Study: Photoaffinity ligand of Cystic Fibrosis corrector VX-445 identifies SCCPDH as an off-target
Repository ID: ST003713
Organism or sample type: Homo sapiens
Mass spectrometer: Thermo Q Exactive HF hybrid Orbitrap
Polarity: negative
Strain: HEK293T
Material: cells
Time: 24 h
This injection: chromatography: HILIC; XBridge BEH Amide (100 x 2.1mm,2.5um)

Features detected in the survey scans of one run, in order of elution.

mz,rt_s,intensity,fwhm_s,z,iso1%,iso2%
146.965,1339,9.0e4,4,-,-,-
132.867,1340,1.1e5,11,-,-,-
106.041,1340,7.6e4,3,-,-,-
174.956,1341,1.1e5,3,-,-,-
96.970,1341,1.7e5,39,-,-,-
89.024,1343,2.0e5,4,-,-,-
174.956,1344,1.1e5,10,-,-,-
146.965,1345,8.6e4,3,-,-,-
89.024,1349,2.1e5,16,-,-,-
146.965,1350,8.9e4,6,-,-,-
91.030,1351,3.1e4,222,-,-,-
132.867,1352,1.0e5,9,-,-,-
174.956,1356,1.0e5,22,-,-,-
132.867,1357,1.1e5,9,-,-,-
146.965,1357,8.8e4,8,-,-,-
89.024,1360,1.9e5,1,-,-,-
146.965,1362,9.0e4,4,-,-,-
78.959,1366,6.2e4,197,-,-,-
89.024,1369,2.0e5,30,-,-,-
106.041,1372,1.0e5,3,-,-,-
96.970,1377,1.5e5,22,-,-,-
174.956,1379,9.1e4,15,-,-,-
174.956,1395,8.6e4,8,-,-,-
132.867,1396,1.1e5,36,-,-,-
174.956,1398,8.2e4,119,-,-,-
100.933,1399,1.0e5,2,-,-,-
115.920,1399,5.5e4,2,-,-,-
144.923,1399,5.0e4,1,-,-,-
134.894,1399,3.7e4,1,-,-,-
106.041,1407,1.0e5,3,1,5,-
164.957,1414,4.0e4,381,-,-,-
96.970,1418,1.5e5,21,-,-,-
136.862,1418,2.9e4,250,-,-,-
89.024,1418,2.0e5,21,-,-,-
106.040,1427,1.3e5,1,-,-,-
89.024,1427,1.9e5,22,-,-,-
96.970,1428,1.4e5,13,-,-,-
96.970,1441,1.3e5,173,-,-,-
89.024,1447,1.8e5,8,-,-,-
106.041,1456,2.4e5,1,-,-,-
106.041,1466,1.7e5,2,1,4,-
106.041,1476,1.3e5,2,-,-,-
89.024,1484,1.9e5,8,-,-,-
89.024,1490,1.8e5,68,-,-,-
106.041,1492,1.8e5,2,-,-,-
106.041,1495,2.2e5,1,-,-,-
106.041,1501,1.4e5,2,-,-,-
83.025,1525,4.5e4,1,-,-,-
106.041,1528,1.1e5,2,-,-,-
106.041,1536,1.4e5,1,1,6,-
106.041,1546,1.8e5,2,-,-,-
106.041,1549,1.0e5,2,1,6,-
106.041,1556,1.8e5,1,1,6,-
89.024,1559,1.8e5,82,-,-,-
106.041,1567,1.1e5,4,-,-,-
106.041,1576,2.0e5,3,-,-,-
106.041,1578,1.5e5,2,1,6,-
106.041,1585,1.6e5,2,1,8,-
106.041,1589,1.5e5,4,1,5,-
106.041,1602,2.4e5,2,1,5,-
106.041,1614,2.3e5,1,1,6,-
106.041,1623,1.7e5,3,-,-,-
106.041,1638,1.7e5,1,1,6,-
106.041,1645,2.0e5,2,-,-,-
106.041,1647,2.0e5,4,-,-,-
106.041,1660,1.7e5,4,1,5,-
106.041,1669,2.7e5,1,-,-,-
83.025,1669,3.7e4,1,-,-,-
106.041,1677,2.0e5,2,-,-,-
106.041,1682,2.1e5,1,-,-,-
106.041,1697,2.3e5,2,-,-,-
83.025,1697,3.3e4,2,-,-,-
106.041,1706,2.1e5,1,-,-,-
106.041,1726,2.2e5,1,1,5,-
106.041,1730,2.4e5,2,-,-,-
106.041,1744,1.9e5,1,-,-,-
106.041,1749,2.5e5,2,-,-,-
94.995,1749,4.1e4,258,-,-,-
106.041,1762,2.1e5,2,-,-,-
83.025,1776,3.3e4,2,-,-,-
106.041,1785,1.6e5,1,-,-,-
106.041,1786,2.7e5,1,-,-,-
106.041,1794,1.7e5,2,-,-,-
